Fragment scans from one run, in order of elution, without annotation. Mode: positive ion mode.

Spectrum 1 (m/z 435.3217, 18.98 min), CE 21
435.3253(100.0)
102.1772(28.7)
79.4706(28.1)
77.4922(29.6)
64.7301(27.2)
64.6434(31.7)

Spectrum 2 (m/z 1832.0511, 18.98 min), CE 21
1652.2185(87.4)
922.5244(84.4)
833.3726(100.0)
300.4719(76.8)
266.0900(82.9)
190.3625(86.1)
186.4370(96.8)

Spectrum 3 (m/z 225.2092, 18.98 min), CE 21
102.1277(100.0)
100.1120(79.1)
88.1120(19.6)

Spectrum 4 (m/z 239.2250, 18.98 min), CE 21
102.1277(100.0)
102.1237(14.1)
90.9071(7.4)
89.0597(10.8)

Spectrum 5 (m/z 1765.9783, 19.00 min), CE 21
1044.0563(100.0)
1015.8637(81.5)
931.5559(83.7)
618.2857(83.5)
280.3951(89.6)
220.7635(85.4)
220.6878(73.7)
182.3840(83.3)
180.2682(84.0)
172.8833(76.9)

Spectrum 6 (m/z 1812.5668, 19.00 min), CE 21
1775.6138(89.7)
1672.0895(100.0)
756.4925(76.6)
659.9185(83.2)
436.4422(80.8)
407.4465(87.1)
254.2310(78.3)
209.4063(72.3)
195.1257(84.1)

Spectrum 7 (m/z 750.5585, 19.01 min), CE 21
750.5585(53.8)
88.1121(100.0)

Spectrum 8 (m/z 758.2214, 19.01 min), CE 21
758.2224(100.0)
703.0399(3.4)
574.4070(3.4)
560.1847(3.0)
503.1075(8.4)
429.0876(9.1)
415.0359(12.4)
397.2572(3.5)
359.0273(15.1)
355.0696(16.5)
341.0183(6.2)
305.8204(3.0)
299.0615(30.4)
281.0512(12.0)
239.0948(6.8)
225.0427(4.5)
221.0842(8.3)
149.0446(7.0)
93.8681(2.7)
81.9235(2.9)

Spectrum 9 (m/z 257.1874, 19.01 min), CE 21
257.1874(100.0)
196.0046(1.0)
195.0127(3.3)
125.1068(0.7)
114.9327(0.8)
97.9215(0.8)
88.0760(0.7)

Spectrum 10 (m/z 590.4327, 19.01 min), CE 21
590.4346(20.8)
480.7144(14.1)
403.2184(15.8)
310.7955(14.9)
137.8203(14.1)
102.1278(100.0)
75.8916(15.2)

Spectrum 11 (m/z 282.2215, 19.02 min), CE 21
282.2217(100.0)
213.0131(3.4)
96.9474(3.8)
50.0391(3.9)

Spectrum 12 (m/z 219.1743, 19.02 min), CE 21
219.1742(100.0)
190.0019(2.5)
170.8470(2.4)
130.8408(2.4)
83.0646(2.3)
63.0165(2.2)

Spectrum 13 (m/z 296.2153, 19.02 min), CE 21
296.2155(100.0)
207.1856(46.8)
125.1073(21.9)

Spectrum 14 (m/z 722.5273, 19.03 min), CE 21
722.5266(100.0)
663.4532(25.8)
607.3909(28.0)
551.3267(18.2)
495.2654(8.7)
309.0770(2.5)
284.8051(2.3)
225.1919(2.5)
216.1053(2.1)
194.1017(2.4)
86.0955(2.5)

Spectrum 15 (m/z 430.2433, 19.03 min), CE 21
430.2439(76.5)
331.7428(7.2)
317.0216(9.0)
289.1039(6.9)
266.7668(6.7)
219.8289(9.1)
158.9641(100.0)
114.8521(7.3)
64.9774(16.3)
60.0808(22.0)

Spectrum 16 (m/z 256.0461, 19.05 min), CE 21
256.0460(100.0)
194.0093(67.8)
174.1060(9.2)

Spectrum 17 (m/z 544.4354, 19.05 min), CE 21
487.0319(53.5)
421.3493(47.0)
336.4057(46.6)
301.3650(43.1)
256.7538(44.6)
249.7852(48.6)
227.0831(100.0)
208.8162(58.7)
167.9935(67.0)
158.9634(62.3)
134.0388(59.0)
130.0965(54.4)
68.0617(44.8)

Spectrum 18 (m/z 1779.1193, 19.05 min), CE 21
1578.6826(100.0)
578.9715(94.6)
247.5148(91.6)
166.3894(80.6)
152.2424(87.4)

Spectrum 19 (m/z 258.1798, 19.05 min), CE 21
258.1791(100.0)
196.0050(8.4)
105.0222(2.8)
71.9290(2.7)

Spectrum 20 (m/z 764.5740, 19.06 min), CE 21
764.5734(38.3)
102.1276(100.0)

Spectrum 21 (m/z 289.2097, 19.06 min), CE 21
265.7939(11.4)
230.8998(10.8)
178.1055(9.8)
88.1120(100.0)
66.8802(11.4)

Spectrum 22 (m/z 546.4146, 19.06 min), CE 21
479.6707(37.1)
445.4284(42.4)
407.4994(40.9)
318.2388(30.7)
289.0296(41.9)
272.9916(32.9)
254.9828(34.1)
206.1677(38.8)
156.1385(100.0)
143.1060(36.1)
111.0693(36.6)

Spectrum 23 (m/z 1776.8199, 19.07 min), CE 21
1196.5956(100.0)
1009.2988(89.0)
556.0399(87.2)
545.9168(98.6)
301.0440(80.0)
262.6522(79.0)
247.7341(80.1)
227.6252(79.7)
175.9917(86.4)

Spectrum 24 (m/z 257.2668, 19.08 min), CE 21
257.2668(100.0)
196.0049(1.2)
195.0127(1.7)
194.0090(1.1)
188.1850(1.2)
125.1075(1.0)
58.9359(0.8)

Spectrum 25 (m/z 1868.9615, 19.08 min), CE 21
1787.7621(91.3)
1370.5406(87.3)
1176.5856(79.6)
680.8874(98.7)
387.3689(90.3)
221.4529(68.5)
174.7702(100.0)

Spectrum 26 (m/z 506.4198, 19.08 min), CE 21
497.3088(65.2)
257.5602(58.1)
175.4183(65.7)
145.8046(55.0)
136.7676(59.9)
116.1071(100.0)
96.0908(49.1)
95.6270(47.4)
81.5512(54.7)
68.3912(57.8)

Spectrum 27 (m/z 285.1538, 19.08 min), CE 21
285.1537(100.0)
243.1070(90.8)
241.0918(40.3)
215.9244(10.3)
201.0606(54.2)
159.0131(68.5)
136.0513(10.0)
116.9661(49.2)
64.9430(10.8)

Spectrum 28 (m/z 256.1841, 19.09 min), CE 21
256.1841(100.0)
194.0093(4.0)
125.1073(0.8)

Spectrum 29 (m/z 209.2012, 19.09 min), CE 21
209.2010(100.0)
149.0233(3.7)

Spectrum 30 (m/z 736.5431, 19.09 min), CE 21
736.5425(100.0)
663.4520(10.7)
607.3909(12.7)
551.3281(11.2)
494.3331(2.9)
459.1723(2.9)
296.1929(3.0)
169.2144(2.7)
152.9427(2.5)
151.0237(2.5)
140.8535(2.6)
95.1273(2.8)
95.1233(2.5)

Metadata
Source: Homo sapiens; human cytomegalovirus
Acquired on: Thermo Orbitrap Exploris 240
Sample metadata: treatment: HCMV infection with phosphonoacetic acid; time: 72 hours post infection; strain: primary human foreskin fibroblasts (HFF); material: cultured primary fibroblast cells; method: positive mode, reversed phase C18; dose: 100 ug/mL
Study: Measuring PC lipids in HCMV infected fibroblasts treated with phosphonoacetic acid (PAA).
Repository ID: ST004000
